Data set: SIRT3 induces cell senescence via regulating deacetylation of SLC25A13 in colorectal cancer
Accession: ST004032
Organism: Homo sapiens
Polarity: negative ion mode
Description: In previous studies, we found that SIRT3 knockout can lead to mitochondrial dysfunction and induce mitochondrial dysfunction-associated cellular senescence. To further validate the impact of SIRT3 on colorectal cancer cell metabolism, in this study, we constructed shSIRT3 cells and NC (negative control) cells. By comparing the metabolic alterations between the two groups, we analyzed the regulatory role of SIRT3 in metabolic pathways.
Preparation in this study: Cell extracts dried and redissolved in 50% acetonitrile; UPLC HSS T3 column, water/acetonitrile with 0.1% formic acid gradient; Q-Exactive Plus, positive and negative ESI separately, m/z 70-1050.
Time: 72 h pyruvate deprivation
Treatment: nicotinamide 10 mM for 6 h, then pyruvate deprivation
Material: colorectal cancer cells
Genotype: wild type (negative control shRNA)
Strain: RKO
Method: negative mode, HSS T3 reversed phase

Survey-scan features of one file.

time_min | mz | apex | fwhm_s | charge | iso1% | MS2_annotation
0.82 | 356.8445 | 3.7e6 | 3 | - | - |
0.82 | 282.8226 | 3.2e6 | 3 | - | - |
0.82 | 464.7294 | 3.0e6 | 3 | - | - |
0.82 | 406.7710 | 3.0e6 | 3 | - | - |
0.82 | 338.8313 | 2.6e6 | 5 | - | - |
0.82 | 352.7609 | 2.5e6 | 4 | - | - |
0.82 | 354.7785 | 2.5e6 | 6 | - | - |
0.82 | 402.7772 | 2.5e6 | 4 | - | - |
0.82 | 414.8031 | 2.4e6 | 3 | - | - |
0.82 | 472.7611 | 2.4e6 | 3 | - | - |
0.82 | 340.7810 | 2.3e6 | 4 | - | - |
0.84 | 336.7871 | 1.1e7 | 5 | - | - |
0.84 | 334.7899 | 6.6e6 | 4 | - | - |
0.84 | 394.7454 | 4.6e6 | 4 | - | - |
0.84 | 452.7041 | 4.3e6 | 4 | - | - |
0.84 | 454.7010 | 4.1e6 | 4 | - | - |
0.84 | 108.9001 | 3.4e6 | 11 | - | - |
0.84 | 225.0602 | 3.2e6 | 4 | - | - |
0.84 | 570.6178 | 2.7e6 | 4 | - | - |
0.84 | 512.6594 | 2.6e6 | 3 | - | - |
0.84 | 172.0210 | 2.6e6 | 3 | - | - |
0.84 | 568.6206 | 2.5e6 | 4 | - | - |
0.84 | 510.6623 | 2.5e6 | 4 | - | - |
0.85 | 150.8848 | 2.1e7 | 5 | - | - |
0.85 | 154.0604 | 1.2e7 | 5 | - | - |
0.85 | 124.0055 | 5.2e6 | 8 | - | - |
0.85 | 396.7422 | 3.8e6 | 4 | - | - |
0.85 | 468.6981 | 3.7e6 | 6 | - | - |
0.85 | 350.7845 | 3.6e6 | 7 | - | - |
0.85 | 470.6952 | 3.2e6 | 6 | - | - |
0.85 | 104.0334 | 3.0e6 | 5 | - | - |
0.85 | 392.7500 | 2.6e6 | 5 | - | - |
0.85 | 456.6983 | 2.4e6 | 4 | - | - |
0.85 | 412.7369 | 2.4e6 | 5 | - | - |
0.85 | 110.8970 | 2.3e6 | 9 | - | - |
0.85 | 576.5627 | 2.3e6 | 4 | - | - |
0.85 | 528.6535 | 2.2e6 | 5 | - | - |
0.86 | 268.7998 | 4.2e7 | 5 | - | - |
0.86 | 270.7969 | 2.8e7 | 5 | - | - |
0.86 | 266.8028 | 2.5e7 | 6 | - | - |
0.86 | 152.8818 | 2.0e7 | 7 | - | - |
0.86 | 326.7582 | 1.3e7 | 5 | - | - |
0.86 | 210.8408 | 1.3e7 | 7 | - | - |
0.86 | 328.7553 | 1.1e7 | 5 | - | - |
0.86 | 208.8437 | 9.7e6 | 6 | - | - |
0.86 | 272.7939 | 8.0e6 | 6 | - | - |
0.86 | 388.7583 | 7.3e6 | 7 | - | - |
0.86 | 154.8789 | 6.8e6 | 7 | - | - |
0.86 | 212.8379 | 6.2e6 | 6 | - | - |
0.86 | 386.7138 | 6.1e6 | 3 | - | - |
0.86 | 324.7611 | 6.1e6 | 5 | - | - |
0.86 | 384.7167 | 6.1e6 | 3 | - | - |
0.86 | 560.5886 | 5.6e6 | 4 | - | - |
0.86 | 444.6721 | 5.6e6 | 4 | - | - |
0.86 | 502.6305 | 5.5e6 | 4 | - | - |
0.86 | 284.7737 | 5.5e6 | 6 | - | - |
0.86 | 176.0079 | 5.4e6 | 3 | - | - |
0.86 | 390.7554 | 5.1e6 | 6 | - | - |
0.86 | 386.7613 | 5.1e6 | 6 | - | - |
0.86 | 500.6336 | 4.8e6 | 4 | - | - |
0.86 | 442.6748 | 4.8e6 | 4 | - | - |
0.86 | 562.5856 | 4.7e6 | 4 | - | - |
0.86 | 330.7524 | 4.7e6 | 4 | - | - |
0.86 | 504.6275 | 4.3e6 | 3 | - | - |
0.86 | 410.7400 | 4.2e6 | 7 | - | - |
0.86 | 286.7708 | 4.1e6 | 6 | - | - |
0.86 | 558.5915 | 3.5e6 | 4 | - | - |
0.86 | 282.7767 | 3.4e6 | 5 | - | - |
0.86 | 446.6691 | 3.3e6 | 3 | - | - |
0.86 | 388.7109 | 3.2e6 | 3 | - | - |
0.86 | 203.0189 | 3.0e6 | 5 | - | - |
0.86 | 342.7321 | 2.5e6 | 4 | - | - |
0.86 | 518.6045 | 2.4e6 | 3 | - | - |
0.86 | 382.7197 | 2.4e6 | 3 | - | - |
0.86 | 506.6724 | 2.3e6 | 4 | - | - |
0.86 | 564.5827 | 2.3e6 | 4 | - | - |
0.86 | 578.5598 | 2.3e6 | 3 | - | - |
0.86 | 408.7429 | 2.3e6 | 6 | - | - |
0.86 | 402.6876 | 2.2e6 | 3 | - | - |
0.88 | 145.0600 | 2.9e7 | 4 | 1 | 5 |
0.88 | 118.0491 | 1.6e7 | 5 | - | - |
0.88 | 330.7998 | 8.4e6 | 8 | - | - |
0.88 | 328.8028 | 6.7e6 | 8 | - | - |
0.88 | 173.1026 | 4.7e6 | 4 | - | - |
0.88 | 131.0443 | 4.4e6 | 5 | - | - |
0.88 | 332.7969 | 4.1e6 | 8 | - | - |
0.89 | 146.0440 | 4.1e8 | 4 | 1 | 6 |
0.89 | 96.9677 | 1.0e8 | 3 | - | - |
0.89 | 215.0313 | 5.4e7 | 4 | 1 | 7 |
0.89 | 128.0334 | 3.4e7 | 4 | 1 | 7 |
0.89 | 102.0541 | 3.4e7 | 4 | - | - |
0.89 | 225.9850 | 3.1e7 | 4 | 1 | 5 |
0.89 | 132.0283 | 1.7e7 | 5 | 1 | 7 |
0.89 | 283.9438 | 1.2e7 | 4 | - | - |
0.89 | 168.0260 | 1.0e7 | 5 | - | - |
0.89 | 292.0710 | 9.3e6 | 5 | 1 | 7 |
0.89 | 285.9409 | 8.7e6 | 4 | - | - |
0.89 | 275.0528 | 7.1e6 | 4 | - | - |
0.89 | 261.9619 | 5.5e6 | 4 | - | - |
0.89 | 242.0786 | 4.7e6 | 5 | - | - |
0.89 | 217.0469 | 4.3e6 | 3 | - | - |
0.89 | 343.8992 | 3.7e6 | 3 | - | - |
0.89 | 401.8576 | 3.5e6 | 3 | - | - |
0.89 | 341.9021 | 3.4e6 | 2 | - | - |
0.89 | 263.9590 | 3.1e6 | 3 | - | - |
0.89 | 165.0387 | 3.0e6 | 4 | - | - |
0.89 | 181.0369 | 2.8e6 | 4 | - | - |
0.89 | 359.0435 | 2.7e6 | 3 | - | - |
0.89 | 461.8610 | 2.3e6 | 4 | - | - |
0.89 | 463.8573 | 2.2e6 | 4 | - | - |
0.90 | 94.9232 | 1.0e8 | 7 | - | - |
0.90 | 78.9572 | 5.8e7 | 4 | - | - |
0.90 | 204.0029 | 5.0e7 | 5 | 1 | 5 |
0.90 | 135.0280 | 3.6e7 | 4 | 1 | 4 |
0.90 | 245.0420 | 2.7e7 | 4 | 1 | 7 |
0.90 | 195.0494 | 2.6e7 | 3 | 1 | 6 |
0.90 | 187.0362 | 1.2e7 | 3 | - | - |
0.90 | 134.9414 | 9.5e6 | 3 | - | - |
0.90 | 270.8443 | 9.2e6 | 11 | - | - |
0.90 | 244.0214 | 9.0e6 | 5 | - | - |
0.90 | 345.9438 | 8.9e6 | 4 | - | - |
0.90 | 287.9854 | 8.2e6 | 4 | - | - |
0.90 | 315.0798 | 6.2e6 | 3 | - | - |
0.90 | 152.9940 | 6.1e6 | 4 | - | - |
0.90 | 403.9021 | 5.8e6 | 3 | - | - |
0.90 | 214.0471 | 5.0e6 | 8 | - | - |
0.90 | 337.0616 | 3.4e6 | 3 | - | - |
0.90 | 405.8990 | 3.3e6 | 5 | - | - |
0.90 | 189.0332 | 3.3e6 | 3 | - | - |
0.90 | 354.0710 | 3.0e6 | 4 | - | - |
0.90 | 323.9620 | 2.9e6 | 4 | - | - |
0.90 | 443.9204 | 2.8e6 | 4 | - | - |
0.90 | 381.9205 | 2.8e6 | 3 | - | - |
0.90 | 347.9407 | 2.8e6 | 4 | - | - |
0.92 | 266.0035 | 2.8e7 | 5 | 1 | 6 |
0.92 | 212.8853 | 1.6e7 | 8 | - | - |
0.92 | 214.8824 | 1.1e7 | 7 | - | - |
0.92 | 272.8414 | 8.5e6 | 11 | - | - |
0.92 | 385.9619 | 5.4e6 | 4 | - | - |
0.92 | 300.0476 | 5.3e6 | 6 | - | - |
0.92 | 392.7998 | 4.5e6 | 8 | - | - |
0.92 | 390.8028 | 4.4e6 | 8 | - | - |
0.92 | 407.9436 | 4.0e6 | 4 | - | - |
0.92 | 248.8622 | 4.0e6 | 6 | - | - |
0.92 | 250.8593 | 3.9e6 | 6 | - | - |
0.92 | 363.9801 | 3.6e6 | 4 | - | - |
0.92 | 333.0578 | 3.4e6 | 12 | - | - |
0.92 | 274.8385 | 3.2e6 | 9 | - | - |
0.92 | 465.9019 | 3.0e6 | 4 | - | - |
0.92 | 136.9157 | 2.9e6 | 6 | - | - |
0.92 | 450.7583 | 2.5e6 | 7 | - | - |
0.93 | 96.9677 | 1.2e8 | 3 | - | - |
0.93 | 154.9264 | 5.5e7 | 6 | - | - |
0.93 | 132.9444 | 2.9e7 | 7 | - | - |
0.93 | 216.9269 | 2.9e7 | 5 | - | - |
0.93 | 259.0212 | 2.4e7 | 17 | 1 | 7 |
0.93 | 156.9234 | 1.9e7 | 6 | - | - |
0.93 | 274.8860 | 1.8e7 | 5 | - | - |
0.93 | 336.8859 | 1.2e7 | 4 | - | - |
0.93 | 314.9041 | 8.2e6 | 4 | - | - |
0.93 | 332.8443 | 8.0e6 | 6 | - | - |
0.93 | 176.9342 | 7.3e6 | 5 | - | - |
0.93 | 166.9733 | 6.7e6 | 7 | - | - |
0.93 | 394.8441 | 6.4e6 | 7 | - | - |
0.93 | 276.8828 | 5.7e6 | 5 | - | - |
0.93 | 198.9162 | 5.4e6 | 5 | - | - |
0.93 | 334.8413 | 5.3e6 | 6 | - | - |
0.93 | 316.9796 | 4.8e6 | 5 | - | - |
0.93 | 289.0318 | 4.7e6 | 16 | - | - |
0.93 | 171.0046 | 4.6e6 | 16 | - | - |
0.93 | 229.0104 | 3.5e6 | 17 | - | - |
0.93 | 378.9797 | 3.3e6 | 5 | - | - |
0.93 | 434.8624 | 3.3e6 | 6 | - | - |
0.93 | 356.9979 | 3.1e6 | 16 | - | - |
0.93 | 257.8099 | 2.5e6 | 4 | - | - |
0.93 | 367.1341 | 2.3e6 | 3 | - | - |
0.95 | 256.0581 | 2.0e8 | 4 | 1 | 9 |
0.95 | 194.9449 | 1.5e7 | 6 | - | - |
0.95 | 283.0770 | 4.4e6 | 3 | - | - |
0.95 | 456.8442 | 3.2e6 | 6 | - | - |
0.95 | 252.9039 | 2.8e6 | 5 | - | - |
0.95 | 452.8027 | 2.7e6 | 4 | - | - |
0.95 | 134.8927 | 2.3e6 | 13 | - | - |
0.96 | 366.0556 | 1.0e7 | 3 | - | - |
0.96 | 185.0205 | 1.0e7 | 5 | - | - |
0.96 | 428.0556 | 5.4e6 | 3 | 1 | 34 |
0.96 | 344.0739 | 5.4e6 | 4 | - | - |
0.96 | 250.0920 | 3.9e6 | 3 | - | - |
0.96 | 187.0176 | 3.3e6 | 4 | - | - |
0.96 | 88.9861 | 2.8e6 | 3 | - | - |
0.96 | 368.0525 | 2.7e6 | 3 | - | - |
0.96 | 486.0141 | 2.7e6 | 4 | - | - |
0.96 | 304.0429 | 2.4e6 | 3 | - | - |
0.96 | 424.0144 | 2.4e6 | 3 | - | - |
0.96 | 82.9522 | 2.2e6 | 8 | - | - |
0.97 | 308.0974 | 7.9e7 | 4 | 1 | 12 |
0.97 | 105.0174 | 2.6e7 | 3 | - | - |
0.97 | 176.0547 | 1.5e7 | 4 | - | - |
0.97 | 278.0868 | 7.8e6 | 3 | - | - |
0.97 | 318.0581 | 6.8e6 | 3 | - | - |
0.97 | 445.0511 | 5.7e6 | 3 | - | - |
0.97 | 406.0738 | 4.6e6 | 4 | - | - |
0.97 | 158.0440 | 4.4e6 | 4 | - | - |
0.97 | 233.0765 | 3.3e6 | 3 | - | - |
0.97 | 377.0839 | 2.9e6 | 3 | - | - |
0.97 | 260.0876 | 2.8e6 | 3 | - | - |
0.97 | 149.0073 | 2.7e6 | 3 | - | - |
0.97 | 760.2599 | 2.2e6 | 3 | - | - |
0.99 | 323.0271 | 9.8e7 | 3 | 1 | 10 |
0.99 | 628.0534 | 5.7e7 | 3 | 1 | 20 |
0.99 | 611.1420 | 4.7e7 | 3 | 1 | 25 |
0.99 | 608.0767 | 3.1e7 | 3 | 1 | 15 |
0.99 | 362.0492 | 1.8e7 | 3 | - | - |
0.99 | 726.0301 | 1.7e7 | 3 | 1 | 21 |
0.99 | 243.0609 | 1.4e7 | 3 | 1 | 10 | Pseudouridine, C9H12N2O6 [M-H]-
0.99 | 421.0037 | 1.4e7 | 3 | 1 | 15 |
0.99 | 210.9997 | 1.3e7 | 3 | - | - |
0.99 | 633.1240 | 1.2e7 | 3 | 1 | 24 |
0.99 | 346.0542 | 1.2e7 | 3 | - | - |
0.99 | 686.0119 | 9.9e6 | 3 | 1 | 19 |
0.99 | 748.0117 | 9.1e6 | 3 | 1 | 24 |
0.99 | 88.0385 | 9.1e6 | 3 | - | - |
0.99 | 162.8373 | 7.2e6 | 20 | - | - |
0.99 | 380.9856 | 6.3e6 | 3 | - | - |
0.99 | 203.0657 | 5.9e6 | 3 | - | - |
0.99 | 247.0923 | 4.0e6 | 3 | - | - |
0.99 | 281.0532 | 3.1e6 | 3 | - | - |
0.99 | 306.0751 | 2.8e6 | 3 | - | - |
0.99 | 442.9854 | 2.8e6 | 3 | - | - |
1.00 | 115.0018 | 1.1e7 | 3 | 1 | 5 |
1.00 | 160.8401 | 7.5e6 | 23 | - | - |
1.00 | 655.1064 | 2.7e6 | 3 | 1 | 26 |
1.00 | 164.8343 | 2.4e6 | 22 | - | - |
1.00 | 731.1008 | 2.4e6 | 5 | - | - |
1.02 | 133.0123 | 1.8e8 | 4 | 1 | 5 |
1.02 | 146.0440 | 2.3e7 | 8 | - | - |
1.02 | 289.0166 | 3.1e6 | 3 | - | - |
1.03 | 94.9232 | 2.9e7 | 3 | - | - |
1.03 | 252.9718 | 7.8e6 | 5 | 1 | 4 |
1.03 | 190.9712 | 6.9e6 | 5 | - | - |
1.03 | 214.8824 | 5.1e6 | 13 | - | - |
1.03 | 199.0361 | 4.6e6 | 6 | - | - |
1.03 | 270.8443 | 4.3e6 | 13 | - | - |
1.03 | 272.8414 | 4.3e6 | 14 | - | - |
1.03 | 212.9533 | 3.2e6 | 4 | - | - |
1.03 | 274.9540 | 2.6e6 | 5 | - | - |
1.05 | 274.8860 | 8.2e6 | 11 | - | - |
1.05 | 336.8860 | 4.7e6 | 11 | - | - |
1.05 | 314.9041 | 4.2e6 | 11 | - | - |
1.05 | 276.8829 | 2.9e6 | 12 | - | - |
1.06 | 96.9677 | 8.6e7 | 8 | - | - |
1.06 | 92.9262 | 4.3e7 | 4 | - | - |
1.07 | 134.9414 | 6.4e6 | 10 | - | - |
1.07 | 332.8444 | 4.3e6 | 12 | - | - |
1.07 | 304.9432 | 2.7e6 | 13 | - | - |
1.09 | 184.9840 | 1.9e7 | 13 | 1 | 4 |
1.09 | 206.9660 | 3.3e6 | 14 | - | - |
1.15 | 193.8140 | 3.1e6 | 26 | - | - |
1.17 | 195.8093 | 4.8e7 | 26 | - | - |
1.17 | 201.8004 | 6.8e6 | 25 | 1 | 4 |
1.17 | 166.9733 | 3.3e6 | 18 | - | - |
1.17 | 426.0337 | 2.4e6 | 15 | 1 | 13 |
1.18 | 197.8064 | 6.2e7 | 26 | 1 | 2 |
1.18 | 96.9677 | 4.8e7 | 12 | - | - |
1.25 | 89.0225 | 1.2e7 | 19 | - | - |
1.36 | 133.0123 | 4.5e7 | 11 | - | - |
1.36 | 289.0165 | 3.2e6 | 7 | 1 | 10 |
1.36 | 115.0018 | 3.0e6 | 8 | 1 | 6 |
1.37 | 207.8352 | 2.4e6 | 22 | - | - |
1.39 | 205.8381 | 2.7e6 | 22 | - | - |
1.40 | 322.0431 | 6.2e6 | 9 | 1 | 12 |
1.40 | 338.9872 | 3.6e6 | 39 | - | - |
1.42 | 89.0226 | 6.1e7 | 5 | - | - |
1.42 | 210.9998 | 5.2e6 | 8 | 1 | 6 |
1.43 | 112.9837 | 8.4e7 | 11 | 1 | 2 |
1.47 | 148.9782 | 2.3e6 | 6 | - | - |
1.48 | 90.0258 | 4.6e6 | 7 | - | - |
1.48 | 215.8847 | 2.9e6 | 17 | - | - |
1.48 | 96.9582 | 2.8e6 | 7 | - | - |
1.51 | 89.0225 | 1.5e8 | 7 | 1 | 0 |
1.54 | 213.8877 | 4.8e6 | 17 | 1 | 2 |
1.54 | 208.9817 | 2.8e6 | 20 | - | - |
1.56 | 111.0181 | 9.8e6 | 14 | - | - |
1.56 | 146.9812 | 6.7e6 | 20 | 1 | 4 |
1.56 | 186.9996 | 2.4e6 | 20 | - | - |
1.65 | 199.0360 | 4.0e6 | 15 | - | - |
1.67 | 89.0225 | 2.9e8 | 8 | 1 | 0 |
1.67 | 201.0364 | 1.2e7 | 15 | 1 | 7 |
1.67 | 90.0258 | 9.7e6 | 17 | - | - |
1.67 | 87.0069 | 5.9e6 | 51 | - | - |
1.67 | 231.9661 | 4.4e6 | 13 | 1 | 5 |
1.67 | 134.0453 | 3.7e6 | 11 | 1 | 5 | C4H8NO4-
1.68 | 157.0100 | 5.0e6 | 22 | 1 | 5 |
1.68 | 78.9571 | 5.0e6 | 25 | - | - |
1.72 | 240.0724 | 5.9e6 | 7 | 1 | 9 |
1.72 | 96.9582 | 4.1e6 | 19 | - | - |
1.73 | 150.0402 | 3.8e7 | 8 | 1 | 6 |
1.73 | 96.9677 | 1.1e7 | 15 | - | - |
1.73 | 186.0171 | 5.5e6 | 10 | 1 | 8 |
1.75 | 191.0180 | 1.1e7 | 14 | 1 | 8 |
1.75 | 362.0492 | 3.6e6 | 10 | 1 | 10 |
1.75 | 306.0484 | 2.3e6 | 11 | - | - |
1.76 | 148.0419 | 3.9e6 | 8 | - | - |
1.78 | 90.0258 | 5.1e6 | 4 | - | - |
1.81 | 111.0181 | 3.1e7 | 16 | 1 | 5 |
1.81 | 148.0419 | 4.0e6 | 4 | 1 | 7 |
1.84 | 391.0144 | 2.3e6 | 18 | 1 | 14 |
1.86 | 323.0271 | 7.1e7 | 20 | 1 | 10 |
1.89 | 199.8033 | 3.2e6 | 13 | - | - |
1.92 | 96.9677 | 6.7e6 | 11 | - | - |
1.92 | 197.8063 | 6.5e6 | 13 | - | - |
1.92 | 195.8092 | 4.9e6 | 13 | - | - |
1.94 | 243.0609 | 3.0e7 | 18 | 1 | 10 | Pseudouridine, C9H12N2O6 [M-H]-
2.07 | 328.0570 | 9.9e6 | 16 | 1 | 10 |
2.08 | 306.0752 | 1.1e8 | 14 | 1 | 11 |
2.08 | 231.0608 | 3.0e6 | 9 | 1 | 10 |
2.08 | 613.1577 | 2.9e6 | 8 | 1 | 25 |
2.08 | 338.0649 | 2.8e6 | 14 | 1 | 14 |
2.15 | 135.0293 | 5.6e6 | 4 | - | - |
2.15 | 96.9582 | 3.2e6 | 10 | - | - |
2.17 | 197.8063 | 6.5e6 | 13 | 1 | 3 |
2.17 | 195.8092 | 4.9e6 | 12 | 1 | 3 |
2.30 | 115.0017 | 2.6e6 | 14 | - | - |
2.31 | 346.0543 | 4.3e7 | 18 | 1 | 11 |
2.31 | 87.0069 | 4.5e6 | 17 | - | - |
2.33 | 89.0226 | 3.1e7 | 5 | - | - |
2.33 | 96.9582 | 2.7e6 | 15 | - | - |
2.33 | 92.0235 | 2.5e6 | 4 | - | - |
2.35 | 136.0326 | 6.4e6 | 8 | - | - |
2.40 | 88.9861 | 1.8e7 | 14 | - | - |
2.40 | 191.0180 | 1.6e7 | 13 | 1 | 7 |
2.46 | 92.0235 | 3.9e6 | 9 | 1 | 7 |
2.51 | 88.9861 | 1.7e7 | 6 | - | - |
2.51 | 92.0235 | 4.6e6 | 3 | 1 | 6 |
2.54 | 136.0326 | 1.1e7 | 11 | 1 | 6 |
2.56 | 288.8756 | 3.8e6 | 23 | - | - |
2.56 | 290.8726 | 3.5e6 | 24 | 1 | 7 |
2.59 | 264.0726 | 1.1e7 | 12 | 1 | 10 |
2.59 | 171.0061 | 4.9e6 | 24 | 1 | 6 |
2.59 | 203.0170 | 2.5e6 | 28 | - | - |
2.61 | 135.0293 | 2.1e8 | 24 | 1 | 5 |
2.61 | 128.0334 | 7.6e7 | 15 | 1 | 6 |
2.61 | 92.0235 | 4.8e6 | 8 | - | - |
2.61 | 136.0264 | 3.0e6 | 12 | 1 | 9 |
2.61 | 196.0210 | 2.8e6 | 19 | - | - |
2.61 | 279.0585 | 2.3e6 | 10 | 1 | 13 |
2.62 | 628.0534 | 8.6e6 | 83 | 1 | 20 |
2.62 | 160.0597 | 2.6e6 | 18 | 1 | 7 |
2.66 | 115.0018 | 5.4e6 | 13 | 1 | 6 |
2.66 | 87.0069 | 4.1e6 | 13 | - | - |
2.71 | 288.1189 | 3.0e6 | 14 | - | - |
2.72 | 88.9861 | 2.2e7 | 17 | - | - |
2.74 | 89.0225 | 3.0e7 | 22 | - | - |
2.74 | 197.8063 | 3.3e6 | 11 | - | - |
2.79 | 89.0226 | 2.6e7 | 9 | - | - |
2.82 | 362.0493 | 3.2e7 | 23 | 1 | 11 |
2.84 | 88.9861 | 1.6e7 | 13 | - | - |
2.99 | 89.0226 | 2.4e7 | 5 | - | - |
3.04 | 117.0174 | 3.9e7 | 20 | 1 | 4 |
3.06 | 88.9861 | 1.6e7 | 16 | - | - |
3.09 | 658.9829 | 2.7e6 | 98 | - | - |
3.11 | 606.0722 | 1.2e8 | 91 | 1 | 21 |
3.11 | 188.0547 | 3.0e6 | 12 | 1 | 9 |
3.17 | 608.0767 | 6.3e6 | 88 | - | - |
3.24 | 323.0272 | 5.0e6 | 41 | - | - |
3.25 | 130.0854 | 2.7e6 | 17 | - | - |
3.29 | 96.9677 | 2.9e6 | 7 | - | - |
3.30 | 88.9861 | 2.0e7 | 12 | - | - |
3.42 | 89.0225 | 2.7e7 | 8 | - | - |
3.44 | 306.0566 | 1.3e7 | 24 | 1 | 10 |
3.44 | 180.0649 | 1.1e7 | 15 | 1 | 9 |
3.48 | 130.0491 | 5.9e6 | 27 | 1 | 6 |
3.57 | 96.9677 | 3.0e6 | 13 | - | - |
3.58 | 88.9862 | 1.9e7 | 14 | - | - |
3.70 | 111.0180 | 2.7e6 | 4 | - | - |
3.72 | 87.0069 | 4.6e6 | 83 | - | - |
3.72 | 96.9677 | 2.6e6 | 13 | - | - |
3.85 | 88.9861 | 1.9e7 | 29 | - | - |
3.87 | 611.1421 | 1.8e7 | 16 | 1 | 26 |
3.94 | 111.0180 | 3.3e6 | 23 | - | - |
3.95 | 279.0376 | 1.0e7 | 27 | 1 | 11 |
3.97 | 405.8990 | 2.9e6 | 27 | - | - |
3.99 | 289.0665 | 3.1e7 | 22 | 1 | 12 |
3.99 | 403.9020 | 2.9e6 | 27 | - | - |
4.00 | 243.0609 | 5.0e7 | 23 | 1 | 10 |
4.04 | 387.9831 | 2.2e6 | 26 | 1 | 14 |
4.10 | 89.0225 | 2.3e7 | 23 | - | - |
4.10 | 197.8063 | 6.8e6 | 90 | 1 | 2 |
4.10 | 195.8093 | 5.0e6 | 91 | - | - |
4.12 | 96.9677 | 2.6e6 | 17 | - | - |
4.14 | 88.9862 | 1.5e7 | 5 | - | - |
4.14 | 112.9837 | 3.2e6 | 89 | - | - |
4.29 | 88.9862 | 1.9e7 | 8 | - | - |
4.32 | 96.9677 | 2.4e6 | 12 | - | - |
4.44 | 89.0226 | 2.0e7 | 4 | - | - |
4.47 | 96.9677 | 2.3e6 | 9 | - | - |
4.49 | 88.9862 | 2.1e7 | 12 | - | - |
4.54 | 87.0069 | 4.7e6 | 86 | - | - |
4.63 | 89.0225 | 2.0e7 | 16 | - | - |
4.81 | 88.9862 | 1.9e7 | 33 | - | - |
